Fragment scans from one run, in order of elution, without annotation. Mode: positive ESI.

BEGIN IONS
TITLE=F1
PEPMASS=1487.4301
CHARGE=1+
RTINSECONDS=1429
674.3918 13
955.1805 54
1167.2646 11
1223.2229 28
1225.1111 13
1398.9144 100
1450.3353 26
1469.4039 40
1471.3867 73
END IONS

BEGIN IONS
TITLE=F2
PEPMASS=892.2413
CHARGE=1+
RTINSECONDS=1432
147.0654 7
149.0447 43
167.0553 7
207.0320 7
221.0842 58
225.0427 36
239.0947 22
266.9985 9
281.0506 45
285.0091 29
299.0612 40
326.9657 4
341.0175 71
344.9761 8
355.0696 100
359.0279 67
400.9844 17
415.0361 20
418.9951 6
429.0880 30
475.0040 5
END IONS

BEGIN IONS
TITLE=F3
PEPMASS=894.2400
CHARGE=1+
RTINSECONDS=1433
147.0654 13
149.0447 69
167.0551 10
207.0320 10
221.0842 85
222.0843 19
223.0797 13
225.0428 53
226.0421 9
227.0376 10
239.0943 28
266.9983 12
281.0506 52
282.0510 20
283.0476 17
285.0087 32
287.0052 10
299.0614 44
300.0624 15
301.0593 12
341.0172 74
342.0173 33
343.0160 34
355.0695 100
356.0702 42
357.0672 53
359.0277 75
360.0286 32
361.0263 37
400.9827 12
402.9819 11
415.0361 14
417.0339 14
429.0887 24
430.0887 14
431.0870 21
END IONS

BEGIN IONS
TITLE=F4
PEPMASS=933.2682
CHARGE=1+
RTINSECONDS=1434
311.2702 9
457.3668 9
487.2328 9
508.1953 14
545.5027 13
559.3201 11
563.1697 11
571.5098 9
572.9579 14
576.4145 12
613.4673 9
618.4504 13
639.8303 15
677.7012 13
718.5771 9
733.5007 12
745.3710 10
757.1465 11
771.1889 67
793.5229 13
801.5320 9
802.4910 10
815.3671 16
824.2343 19
845.0939 100
848.4886 12
859.4062 18
872.7610 38
873.5732 16
874.9781 26
889.7933 13
897.8242 18
914.8336 57
915.8451 99
916.8547 10
918.8998 14
END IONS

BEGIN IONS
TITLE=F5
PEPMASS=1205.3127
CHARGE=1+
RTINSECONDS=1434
268.9964 14
281.0755 15
282.1484 9
283.1120 9
325.2055 20
341.1808 31
355.1029 72
356.1393 20
357.1431 30
359.0746 14
371.2039 100
372.3004 44
373.1221 27
429.0979 52
430.1752 13
431.2553 12
445.2233 40
446.1177 27
447.0786 15
503.1848 21
505.2127 13
519.2593 13
520.3357 23
521.1989 8
615.7353 9
848.9265 8
922.9182 14
1067.3507 10
1117.9952 56
1118.9728 16
1153.4214 9
1155.3654 22
1170.8187 15
1171.4915 9
1172.1113 8
1188.1399 21
END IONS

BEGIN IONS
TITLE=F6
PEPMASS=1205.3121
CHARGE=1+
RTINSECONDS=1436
267.0356 10
267.9060 8
281.1115 22
282.1372 10
285.1459 10
299.0914 15
325.1539 17
327.0915 9
340.9797 38
342.1113 15
355.1392 93
356.0970 33
359.0287 8
371.0391 100
372.1375 38
429.1641 47
430.2498 33
445.1409 69
446.1910 40
503.1877 8
504.0853 9
519.1792 18
520.1802 12
758.8066 11
803.9200 10
889.6583 11
905.3574 10
983.1060 19
1043.2509 10
1044.0524 7
1081.2563 10
1116.8918 63
1117.9305 14
1180.4106 7
1187.0679 18
1187.9753 14
END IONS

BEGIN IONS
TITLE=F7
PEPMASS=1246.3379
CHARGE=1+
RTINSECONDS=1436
361.3434 17
517.4025 9
770.0238 8
775.4245 10
825.3074 7
855.2515 11
873.3641 9
891.0067 16
897.8132 11
911.7750 11
921.3993 8
931.5092 8
937.1033 28
951.2086 12
975.0562 10
1025.1080 12
1030.9060 9
1038.4800 8
1055.6482 9
1067.8119 8
1071.0385 9
1085.1166 24
1116.8738 14
1127.0675 7
1129.0664 8
1159.1654 100
1162.1614 18
1186.8226 21
1203.5665 10
1210.4407 10
1212.2188 15
1216.3069 12
1218.1361 19
1229.1887 44
1230.0240 15
1230.7638 14
END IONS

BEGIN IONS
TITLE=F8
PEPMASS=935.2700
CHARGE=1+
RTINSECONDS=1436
297.0286 14
416.2678 13
427.3443 14
435.2720 12
595.5200 13
619.6134 17
655.2346 11
663.5908 18
759.2958 22
773.2673 33
775.5343 12
776.6612 15
805.6254 17
835.4151 12
845.3214 17
846.3835 38
847.2325 100
850.1356 20
852.7695 16
855.4789 13
861.3763 15
873.9574 14
874.7501 30
875.4732 24
876.1047 20
877.5811 33
889.7936 14
890.9027 15
892.9946 18
893.6955 21
899.5071 44
903.9074 12
916.9184 49
917.9440 80
918.9874 19
921.0269 17
END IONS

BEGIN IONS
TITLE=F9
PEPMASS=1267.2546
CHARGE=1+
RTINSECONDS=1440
343.1029 23
354.9754 36
356.1055 35
415.1205 23
503.1327 25
819.3584 23
825.9651 22
850.9081 23
851.7733 22
860.4227 24
865.2054 54
866.6295 22
908.4763 27
925.3375 24
979.8008 48
1012.2476 19
1019.9017 35
1028.2751 27
1079.0060 23
1086.6754 21
1103.2085 25
1151.9336 34
1177.8324 23
1178.8613 38
1179.8904 98
1180.8798 28
1207.1907 22
1208.1294 76
1210.7571 57
1217.1483 99
1224.2395 19
1232.3048 45
1233.0983 100
1249.3121 34
1249.9431 53
1252.0488 61
END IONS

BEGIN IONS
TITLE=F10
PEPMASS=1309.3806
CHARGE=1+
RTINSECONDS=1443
281.1764 21
341.1755 36
355.0956 46
356.1968 18
357.1632 16
429.1255 72
430.1387 51
431.1634 34
445.2940 17
503.1407 20
504.2098 31
505.2224 23
577.1686 15
817.2622 13
917.8339 15
948.7378 20
1039.6166 12
1088.3359 24
1118.4496 19
1134.1964 18
1145.2228 13
1148.2128 13
1186.9716 34
1220.1576 20
1221.4291 28
1222.3347 65
1223.2587 21
1245.2335 18
1259.4402 17
1260.8041 100
1261.5563 98
1265.1271 15
1267.3380 14
1274.4387 15
1275.6128 64
1292.2723 24
END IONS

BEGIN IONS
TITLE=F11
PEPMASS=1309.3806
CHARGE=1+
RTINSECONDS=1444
324.1647 8
355.2484 35
356.1413 23
429.2025 12
430.1086 29
503.1453 22
504.1696 9
550.2208 11
649.6671 7
757.3743 12
816.5070 11
952.5109 11
973.5002 7
1014.1765 8
1027.3304 18
1044.0120 10
1052.1407 9
1085.1715 14
1101.4921 10
1133.1820 16
1133.9305 6
1147.0540 48
1148.4006 6
1197.1724 7
1205.3639 7
1220.9751 100
1249.0895 10
1250.2037 10
1258.2032 18
1259.7976 59
1260.5604 47
1274.5696 25
1291.2698 15
1292.5240 6
1293.2748 8
1300.7802 7
END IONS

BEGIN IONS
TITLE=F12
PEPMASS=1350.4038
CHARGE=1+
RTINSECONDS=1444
519.3678 16
536.1921 22
661.5258 37
729.5509 14
733.4174 17
931.6840 30
991.7853 25
1041.1901 25
1053.7401 23
1072.2755 15
1087.1862 14
1105.9644 13
1173.2782 19
1174.4656 32
1175.3505 34
1180.1053 15
1189.2953 86
1193.0454 19
1205.1818 16
1220.0244 29
1226.0454 17
1247.3159 30
1249.5530 20
1262.6605 100
1263.3279 93
1266.7020 30
1291.4222 40
1292.3735 20
1299.3776 34
1307.4808 14
1315.2002 33
1316.3904 51
1320.9753 16
1332.5537 15
1333.4164 31
1335.2899 20
END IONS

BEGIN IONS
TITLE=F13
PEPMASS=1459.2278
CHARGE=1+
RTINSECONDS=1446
401.0904 17
489.0957 8
745.0560 10
804.0465 37
833.1521 11
906.2836 33
938.7197 16
965.4148 12
1003.0266 27
1015.1177 11
1026.4792 19
1147.4714 12
1161.2037 12
1216.1381 19
1235.2205 19
1249.2102 10
1262.1459 17
1263.4991 41
1298.1260 30
1322.6503 8
1323.4242 59
1324.4272 11
1337.2991 87
1338.9521 35
1352.2144 24
1361.3016 34
1371.2797 36
1393.2242 9
1399.9072 60
1411.1245 100
1424.2284 7
1425.5851 12
1427.2526 95
1441.8325 28
1443.9692 7
1445.7523 44
END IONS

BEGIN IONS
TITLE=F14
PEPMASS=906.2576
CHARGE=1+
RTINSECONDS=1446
147.0654 7
149.0446 46
167.0552 8
207.0319 8
221.0840 70
225.0426 38
239.0945 26
266.9987 9
281.0504 46
285.0089 31
295.1025 6
299.0611 41
326.9656 4
341.0172 73
344.9760 8
355.0693 100
359.0277 71
400.9839 17
415.0359 21
418.9943 6
429.0879 35
475.0032 5
END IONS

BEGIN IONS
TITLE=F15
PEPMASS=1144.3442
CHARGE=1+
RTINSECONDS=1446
250.1046 7
267.0447 17
268.0260 6
270.0320 5
281.0885 26
282.1342 15
285.1904 11
297.1754 7
299.1835 14
325.1011 21
341.0177 38
342.0524 10
355.0862 90
356.0374 41
358.9448 10
371.1611 89
372.1501 23
415.0825 6
429.1524 60
430.1417 48
445.1740 100
446.2122 54
503.2549 10
504.2008 18
519.1885 20
520.1044 15
535.0910 9
593.1309 9
664.6905 6
923.0432 12
1055.3068 8
1057.0240 66
1087.9150 11
1126.9193 10
1127.8578 8
1128.9768 7
END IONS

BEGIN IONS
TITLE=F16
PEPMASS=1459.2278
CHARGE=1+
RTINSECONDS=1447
1234.2433 9
1248.2523 11
1262.2802 6
1321.3882 4
1322.3507 22
1336.1307 100
1351.1876 7
1352.1965 38
1410.2065 33
1424.2289 36
1425.4117 4
1426.3009 9
1442.3590 13
END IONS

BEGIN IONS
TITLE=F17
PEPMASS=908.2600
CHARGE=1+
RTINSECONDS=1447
147.0653 11
149.0448 74
167.0551 13
221.0842 89
222.0842 22
223.0807 18
225.0428 54
226.0430 14
227.0381 10
239.0947 36
266.9992 13
281.0506 56
282.0512 16
283.0481 15
285.0092 38
286.0096 11
299.0614 47
300.0618 14
301.0588 14
341.0176 77
342.0181 35
343.0153 33
355.0697 100
356.0703 47
357.0675 50
359.0280 68
360.0285 30
361.0262 38
400.9835 13
402.9825 11
415.0363 15
416.0359 11
417.0345 13
429.0881 24
430.0896 16
431.0860 20
END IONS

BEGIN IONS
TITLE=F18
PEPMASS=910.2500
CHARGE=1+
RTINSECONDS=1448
149.0447 91
150.0432 17
151.0414 24
167.0557 14
221.0840 97
222.0844 31
223.0804 39
225.0428 61
226.0422 18
227.0392 24
239.0942 40
281.0503 37
282.0508 28
283.0476 38
285.0087 33
286.0090 18
287.0054 22
299.0609 46
300.0619 19
301.0586 34
341.0175 47
342.0179 43
343.0153 71
344.0159 23
355.0699 76
356.0704 62
357.0672 100
358.0678 32
359.0296 42
360.0281 44
361.0255 69
362.0251 23
363.0204 17
417.0363 20
431.0865 31
432.0843 15
END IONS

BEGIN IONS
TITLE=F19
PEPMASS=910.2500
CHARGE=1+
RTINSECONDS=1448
269.0262 5
281.0835 7
282.0992 5
283.0954 8
340.9998 12
342.0505 11
343.0294 15
344.0331 6
345.1656 5
355.1319 32
356.1035 30
357.1041 44
358.0882 18
359.0670 12
429.1221 43
430.1193 54
431.1222 100
432.1049 49
433.1217 34
505.1810 8
506.1640 4
892.5010 6
893.2985 13
END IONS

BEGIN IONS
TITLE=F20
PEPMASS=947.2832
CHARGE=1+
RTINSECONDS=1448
325.2694 30
392.4545 20
427.4537 34
482.4749 33
485.5452 29
598.9988 26
626.7809 27
647.3033 34
649.3170 79
675.0725 31
677.5590 45
715.4117 34
735.2430 24
745.1873 39
773.2759 57
774.1333 32
800.5740 20
846.3035 49
852.6229 89
886.5875 86
887.8779 45
905.5841 24
907.7160 48
909.9406 30
910.8859 85
911.7224 28
912.3630 61
913.6039 53
918.8903 45
920.0103 25
929.0924 100
929.8538 46
931.2070 34
934.6672 44
938.7567 26
939.7097 73
END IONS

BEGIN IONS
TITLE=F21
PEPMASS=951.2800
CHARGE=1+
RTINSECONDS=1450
255.0606 24
267.0302 26
355.3151 51
359.1003 42
371.2451 24
395.3304 45
414.4249 22
429.1901 19
431.2787 22
476.1508 54
479.2067 38
577.1755 47
583.6373 89
584.5005 19
586.4963 29
622.0170 100
634.5088 31
694.6776 28
701.6643 25
729.0740 47
730.1306 29
763.7562 41
773.7755 45
781.3347 41
784.4530 24
792.5958 59
797.9456 23
838.0070 27
847.3409 48
863.1147 52
890.2396 39
891.5601 99
906.7779 34
911.9917 54
913.6829 72
936.7085 27
END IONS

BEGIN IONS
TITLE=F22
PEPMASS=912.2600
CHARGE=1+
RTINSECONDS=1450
266.9920 4
269.0130 6
281.0827 6
282.1010 6
283.0861 10
284.1260 5
285.0665 5
341.2020 6
342.1549 9
343.0838 20
344.0554 12
345.0750 10
355.1355 19
356.1281 26
357.1282 54
358.1216 32
359.1085 30
360.1074 9
361.0678 5
429.1464 23
430.2206 40
431.1603 100
432.1520 80
433.1347 82
434.1281 30
435.1117 12
505.1794 5
506.2023 6
507.1942 7
893.5922 4
894.3301 12
895.2804 15
END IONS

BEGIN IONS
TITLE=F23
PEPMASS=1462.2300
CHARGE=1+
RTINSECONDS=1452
878.0730 10
1022.2252 14
1098.8163 9
1144.3602 18
1149.0977 12
1163.2469 7
1176.1313 8
1177.0201 11
1190.3997 16
1228.0225 8
1234.9706 7
1236.0470 15
1237.0839 46
1250.1217 15
1251.2969 32
1265.4009 19
1266.2330 8
1286.2366 14
1325.2948 45
1336.5714 10
1337.7927 18
1339.0773 100
1342.3629 11
1346.6600 13
1354.1233 7
1355.2061 11
1374.0895 23
1406.4517 16
1411.5767 24
1413.1046 93
1421.2806 9
1426.4432 12
1427.3007 32
1429.3479 41
1443.7728 7
1445.4836 40
END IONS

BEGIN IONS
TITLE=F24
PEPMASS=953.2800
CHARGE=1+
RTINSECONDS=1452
147.0647 11
149.0446 94
150.0447 11
167.0555 11
207.0316 12
221.0842 64
222.0838 15
223.0635 37
225.0424 91
226.0436 17
239.0944 30
267.0009 13
281.0505 89
282.0509 43
283.0312 14
285.0085 57
286.0071 16
299.0610 99
300.0616 43
326.9659 14
341.0177 100
342.0190 58
344.9770 33
345.9770 13
355.0692 95
356.0703 52
359.0281 83
360.0276 39
400.9855 28
401.9878 15
415.0347 41
416.0368 32
429.0907 15
460.9448 12
864.9084 16
937.7256 11
END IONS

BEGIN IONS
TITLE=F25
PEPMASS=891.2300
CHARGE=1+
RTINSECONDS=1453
113.9831 70
115.0271 67
171.0813 62
190.9286 74
206.0535 74
244.9577 84
283.2643 71
330.2036 63
408.7071 66
436.8611 81
564.1975 75
714.8647 100
END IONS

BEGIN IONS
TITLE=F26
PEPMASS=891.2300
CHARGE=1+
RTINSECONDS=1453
355.2554 21
429.1963 32
444.8773 26
469.2503 27
481.1602 24
535.0706 43
595.0081 26
605.3371 20
606.4534 25
613.4571 28
659.3743 24
669.1207 74
670.2827 32
675.6527 22
690.7818 26
716.9757 28
717.8647 25
729.2064 19
759.1580 24
761.6641 25
775.3143 30
803.1500 100
817.6589 26
831.6410 51
833.4076 24
845.9943 32
847.6146 32
853.8231 22
854.9596 28
855.7267 25
860.8615 34
863.1229 20
872.4474 31
873.6559 74
874.6757 51
876.9625 27
END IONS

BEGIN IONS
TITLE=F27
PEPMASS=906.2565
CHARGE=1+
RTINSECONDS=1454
147.0654 7
149.0446 44
167.0550 7
207.0318 7
221.0840 65
225.0425 39
239.0945 25
266.9987 10
281.0504 43
285.0089 27
295.1031 5
299.0611 41
341.0172 71
344.9758 8
355.0693 100
359.0277 64
400.9839 18
415.0359 21
418.9946 7
429.0878 34
475.0042 5
END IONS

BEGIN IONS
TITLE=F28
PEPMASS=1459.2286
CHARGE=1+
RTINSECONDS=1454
472.9326 5
677.5879 20
708.0890 14
840.6456 14
1058.1177 14
1072.9393 12
1160.0883 20
1161.3624 4
1175.2955 11
1235.3365 5
1248.2780 23
1263.4781 12
1277.5326 18
1297.2749 7
1321.2283 11
1323.2480 27
1336.5903 23
1337.4304 100
1353.4104 27
1372.0181 9
1410.3900 21
1411.3395 83
1419.0281 9
1425.7777 16
1427.2018 58
1431.2230 6
1440.7799 10
1442.5721 16
1443.5635 24
END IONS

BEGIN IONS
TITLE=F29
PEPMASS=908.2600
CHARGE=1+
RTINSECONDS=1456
147.0656 14
149.0446 73
167.0550 11
221.0839 100
222.0842 17
223.0801 18
225.0426 60
226.0424 13
227.0380 10
239.0944 35
240.0935 10
266.9974 12
281.0506 53
282.0513 19
283.0474 17
285.0091 34
286.0095 12
299.0610 47
300.0614 14
301.0598 16
341.0169 72
342.0189 37
343.0155 43
355.0695 99
356.0695 49
357.0670 52
359.0279 71
360.0280 28
361.0252 30
400.9842 18
402.9812 16
415.0384 19
417.0351 15
429.0871 24
430.0902 18
431.0855 23
END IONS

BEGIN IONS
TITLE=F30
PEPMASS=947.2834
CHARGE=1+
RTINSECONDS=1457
292.8567 29
323.6688 21
409.3741 28
425.1984 24
533.5612 27
562.4985 37
572.7380 19
647.8489 27
697.6063 23
723.9468 26
730.5563 68
731.4377 26
745.3592 22
768.8549 18
771.8265 35
801.7764 25
812.6807 23
817.7933 26
819.2725 26
832.8695 45
848.0397 51
862.0430 30
887.5585 36
903.9078 44
905.9407 74
906.6691 55
908.1528 18
911.8259 100
912.9371 57
919.1273 34
922.9933 55
924.0699 25
929.2300 70
929.9311 62
933.7734 22
938.8425 21
END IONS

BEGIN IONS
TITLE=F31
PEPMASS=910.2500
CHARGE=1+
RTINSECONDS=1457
267.0883 5
281.1262 7
282.1126 7
283.0944 6
341.1257 10
342.1161 10
343.0740 10
344.0663 6
345.1294 4
355.1290 27
356.0748 18
357.0819 39
358.1880 17
359.1682 10
429.1725 44
430.1511 40
431.1501 100
432.0980 47
433.1265 37
505.1603 9
506.0895 4
507.1075 7
893.2488 15
END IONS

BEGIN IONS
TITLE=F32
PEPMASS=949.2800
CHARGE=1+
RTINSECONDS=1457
217.0658 24
402.6857 15
417.1466 13
426.5139 16
429.4661 15
456.4971 18
479.3726 11
498.6865 19
530.6375 11
531.3734 22
571.8167 21
596.6641 21
609.5731 34
630.2518 16
641.5906 17
648.5319 27
657.3448 49
691.8408 32
727.9976 15
762.4903 19
771.6901 47
790.8611 14
793.5161 17
864.8416 11
889.6385 100
903.7728 63
904.8986 33
905.7004 34
909.7281 12
910.8469 17
919.6964 16
920.5515 44
931.3276 11
932.2465 31
938.8199 29
945.6686 20
END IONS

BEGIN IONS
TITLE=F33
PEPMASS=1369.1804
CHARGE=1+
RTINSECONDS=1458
1249.1504 15
1336.4978 22
1337.1903 100
1353.1354 16
END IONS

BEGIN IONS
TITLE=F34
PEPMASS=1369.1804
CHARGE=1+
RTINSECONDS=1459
1248.1510 14
1335.3693 16
1336.1320 100
1352.2019 14
END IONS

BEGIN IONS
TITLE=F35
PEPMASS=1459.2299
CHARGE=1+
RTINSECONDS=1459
1160.2421 7
1234.1299 14
1247.5359 6
1248.2235 20
1262.2029 11
1321.2524 12
1322.1859 56
1335.4091 29
1336.2478 100
1351.7252 24
1352.3394 26
1409.5765 17
1410.3010 66
1423.6876 9
1424.3463 10
1425.2041 5
1426.2715 18
1441.1241 5
1442.2019 17
END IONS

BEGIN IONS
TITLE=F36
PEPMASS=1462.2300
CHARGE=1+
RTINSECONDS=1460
1101.6492 4
1148.2134 7
1161.0559 8
1236.3340 19
1237.2183 24
1238.1573 12
1250.2887 12
1251.2747 44
1265.5083 9
1323.2758 6
1323.8938 4
1325.2090 100
1338.5746 88
1339.2891 82
1340.6935 18
1355.2643 10
1391.2878 14
1411.7356 11
1412.7601 48
1413.3677 50
1426.7996 42
1427.4395 30
1429.1469 24
1444.2855 16
END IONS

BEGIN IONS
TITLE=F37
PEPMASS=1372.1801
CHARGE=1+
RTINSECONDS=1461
1251.1460 13
1339.0482 100
1355.1631 11
END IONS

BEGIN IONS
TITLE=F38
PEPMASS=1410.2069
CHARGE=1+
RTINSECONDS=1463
573.7574 6
634.8176 6
879.1355 5
981.4211 7
1005.0781 6
1101.3142 5
1161.0382 16
1189.3701 5
1235.1981 13
1247.2805 8
1249.2430 17
1289.9305 6
1321.6223 15
1323.0599 100
1323.6766 8
1348.4867 5
1353.5425 14
1394.5221 7
END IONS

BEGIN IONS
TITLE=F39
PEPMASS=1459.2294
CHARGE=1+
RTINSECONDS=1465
452.0177 6
611.0249 5
672.1705 6
902.7965 12
953.3165 4
1027.2418 4
1028.2468 10
1102.2384 5
1146.1730 5
1161.1300 8
1176.4546 7
1233.2134 7
1234.1542 18
1234.9891 5
1236.2561 27
1249.9454 56
1252.1074 8
1263.3542 7
1264.6997 6
1299.1788 5
1322.1942 8
1323.2885 33
1324.2742 93
1336.6274 20
1337.6682 23
1338.3243 100
1354.2449 18
1411.5548 16
1412.3600 92
1426.1295 55
1427.7734 15
1428.5044 7
1444.2119 15
END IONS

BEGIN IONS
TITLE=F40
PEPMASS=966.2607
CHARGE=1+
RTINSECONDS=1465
147.0655 15
149.0447 75
167.0551 13
207.0320 12
209.0112 4
221.0841 87
223.0632 5
225.0427 59
239.0945 30
266.9987 12
281.0505 100
285.0091 38
295.1025 5
299.0612 87
324.9857 5
326.9653 10
341.0175 91
344.9758 19
355.0695 99
359.0278 89
400.9842 17
415.0360 55
418.9950 7
429.0881 28
475.0037 8
END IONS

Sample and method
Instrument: LTQ Velos ETD
Sample: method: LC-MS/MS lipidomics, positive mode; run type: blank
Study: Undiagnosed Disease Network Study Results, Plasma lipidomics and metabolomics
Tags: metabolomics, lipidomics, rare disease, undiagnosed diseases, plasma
